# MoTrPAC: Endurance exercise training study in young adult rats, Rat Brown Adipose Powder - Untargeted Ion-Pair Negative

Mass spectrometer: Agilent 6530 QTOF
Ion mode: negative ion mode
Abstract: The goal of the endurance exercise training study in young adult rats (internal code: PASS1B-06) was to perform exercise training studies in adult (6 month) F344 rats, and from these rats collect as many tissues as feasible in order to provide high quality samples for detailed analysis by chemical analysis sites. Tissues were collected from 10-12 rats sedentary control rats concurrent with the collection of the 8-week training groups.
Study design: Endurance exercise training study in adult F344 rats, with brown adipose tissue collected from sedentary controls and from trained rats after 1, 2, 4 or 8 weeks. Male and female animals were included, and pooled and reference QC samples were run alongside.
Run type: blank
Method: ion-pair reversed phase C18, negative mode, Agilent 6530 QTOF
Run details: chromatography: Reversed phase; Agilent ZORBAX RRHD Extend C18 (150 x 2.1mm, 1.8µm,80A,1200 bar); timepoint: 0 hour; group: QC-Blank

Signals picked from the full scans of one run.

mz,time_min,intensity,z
469.029,12.75,2.7e3,-
633.029,12.76,1.5e3,-
377.009,12.76,1.3e3,-
491.022,12.78,1.7e3,-
377.005,12.78,1.7e3,-
581.022,12.80,2.2e3,1
385.017,12.80,1.5e3,-
563.018,12.81,3.0e3,-
405.016,12.81,2.0e3,-
461.024,12.81,1.7e3,-
421.015,12.81,1.5e3,-
339.301,12.81,1.5e3,-
546.023,12.81,1.4e3,-
568.033,12.81,1.2e3,-
540.030,12.81,1.2e3,-
545.029,12.83,3.3e3,-
419.022,12.83,1.6e3,-
305.021,12.83,1.4e3,-
499.017,12.85,3.5e3,-
559.037,12.85,3.1e3,-
583.033,12.85,2.7e3,-
593.031,12.85,2.2e3,-
541.033,12.85,2.1e3,-
451.024,12.85,2.1e3,-
449.023,12.85,1.8e3,-
647.031,12.85,1.8e3,-
699.048,12.85,1.4e3,-
381.011,12.85,1.4e3,-
62.990,12.85,1.2e3,-
511.023,12.86,3.1e3,-
431.287,12.86,1.8e3,-
673.031,12.86,1.8e3,-
749.042,12.86,1.5e3,-
598.026,12.86,1.5e3,-
713.042,12.86,1.4e3,-
532.026,12.86,1.4e3,-
307.001,12.86,1.3e3,-
711.053,12.86,1.3e3,-
941.152,12.86,1.2e3,-
379.256,12.86,1.2e3,-
